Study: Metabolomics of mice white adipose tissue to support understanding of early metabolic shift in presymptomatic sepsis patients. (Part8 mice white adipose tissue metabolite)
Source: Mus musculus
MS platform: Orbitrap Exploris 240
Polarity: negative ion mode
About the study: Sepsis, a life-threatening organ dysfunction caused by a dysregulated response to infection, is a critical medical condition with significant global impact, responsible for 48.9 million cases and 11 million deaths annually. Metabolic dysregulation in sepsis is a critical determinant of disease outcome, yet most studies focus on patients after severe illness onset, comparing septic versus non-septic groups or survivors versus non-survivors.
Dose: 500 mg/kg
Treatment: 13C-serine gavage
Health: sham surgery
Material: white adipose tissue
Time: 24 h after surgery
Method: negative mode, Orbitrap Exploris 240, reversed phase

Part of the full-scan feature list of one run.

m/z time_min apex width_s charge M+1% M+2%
606.734 10.39 3.3e4 5 - - -
199.894 10.39 3.2e4 5 - - -
203.074 10.39 3.1e4 11 - - -
474.781 10.40 4.5e4 95 - - -
426.829 10.40 4.2e4 84 - - -
138.899 10.40 3.5e4 9 - - -
159.008 10.40 2.8e4 3 - - -
462.878 10.42 6.6e4 15 - - -
209.919 10.42 5.1e4 9 - - -
314.848 10.42 3.9e4 9 - - -
333.865 10.42 3.5e4 10 - - -
260.902 10.42 3.0e4 13 - - -
451.808 10.42 2.9e4 7 - - -
223.951 10.43 4.3e4 59 - - -
330.899 10.43 4.1e4 89 - - -
398.887 10.43 3.4e4 12 - - -
778.711 10.43 3.2e4 14 - - -
132.923 10.43 3.2e4 9 - - -
147.942 10.43 3.2e4 16 - - -
748.724 10.43 3.2e4 8 - - -
394.818 10.43 3.1e4 6 - - -
488.808 10.43 2.6e4 5 - - -
174.961 10.43 2.6e4 9 - - -
312.837 10.44 6.2e4 22 - - -
201.867 10.44 5.2e4 3 - - -
271.874 10.44 4.1e4 59 - - -
222.841 10.44 3.9e4 14 - - -
114.949 10.44 3.6e4 9 - - -
165.894 10.44 3.6e4 5 - - -
385.163 10.44 3.6e4 7 - - -
162.934 10.44 3.5e4 15 - - -
176.949 10.44 3.5e4 18 - - -
299.259 10.44 3.3e4 3 - - -
235.827 10.44 3.2e4 6 - - -
128.871 10.44 2.9e4 3 - - -
276.896 10.45 3.6e4 7 - - -
100.953 10.45 3.4e4 30 - - -
204.897 10.45 3.2e4 8 - - -
330.827 10.45 2.9e4 8 - - -
130.984 10.45 2.8e4 3 - - -
290.890 10.45 2.7e4 7 - - -
244.884 10.45 2.6e4 7 - - -
544.819 10.46 5.3e4 58 - - -
750.722 10.46 4.9e4 7 - - -
274.960 10.46 4.2e4 51 - - -
541.824 10.46 3.9e4 32 - - -
147.935 10.46 3.7e4 5 - - -
299.825 10.46 2.8e4 16 - - -
538.802 10.48 3.8e4 18 - - -
550.800 10.48 3.5e4 8 - - -
182.902 10.48 3.3e4 16 - - -
236.880 10.48 3.2e4 6 - - -
157.863 10.48 3.1e4 24 - - -
219.950 10.49 9.1e4 11 - - -
756.739 10.49 4.1e4 4 - - -
305.870 10.49 3.9e4 30 - - -
417.848 10.49 3.8e4 9 - - -
557.871 10.49 3.8e4 33 - - -
256.867 10.49 3.7e4 31 - - -
522.776 10.49 3.3e4 7 - - -
535.807 10.49 3.2e4 14 - - -
256.921 10.49 2.8e4 4 - - -
187.097 10.49 2.6e4 5 - - -
480.811 10.50 5.3e4 55 - - -
224.909 10.50 4.3e4 24 - - -
308.864 10.50 4.0e4 22 - - -
101.981 10.50 3.5e4 12 - - -
407.879 10.50 3.4e4 7 - - -
167.924 10.50 2.8e4 7 - - -
328.891 10.50 2.7e4 5 - - -
216.871 10.51 4.0e4 19 - - -
576.863 10.51 3.5e4 7 - - -
452.923 10.51 3.2e4 11 - - -
722.793 10.51 3.1e4 7 - - -
678.796 10.51 3.0e4 6 - - -
426.104 10.51 2.8e4 7 - - -
390.872 10.52 5.2e4 114 - - -
517.779 10.52 4.6e4 32 - - -
156.895 10.52 3.7e4 14 - - -
262.858 10.52 3.4e4 4 - - -
365.884 10.52 3.0e4 19 - - -
602.765 10.52 2.8e4 16 - - -
489.825 10.53 4.1e4 70 - - -
617.767 10.54 5.0e4 26 - - -
530.793 10.54 3.5e4 5 - - -
538.826 10.54 3.2e4 7 - - -
230.905 10.54 3.1e4 11 - - -
306.908 10.54 2.8e4 5 - - -
325.906 10.55 3.4e4 6 - - -
166.994 10.55 3.4e4 22 - - -
481.792 10.55 2.9e4 8 - - -
454.135 10.55 2.8e4 7 - - -
692.745 10.55 2.6e4 7 - - -
136.906 10.56 4.3e4 185 - - -
778.712 10.56 3.4e4 8 - - -
539.825 10.56 2.9e4 7 - - -
324.908 10.57 3.3e4 13 - - -
102.957 10.57 3.2e4 4 - - -
437.814 10.57 2.9e4 4 - - -
227.887 10.57 2.7e4 3 - - -
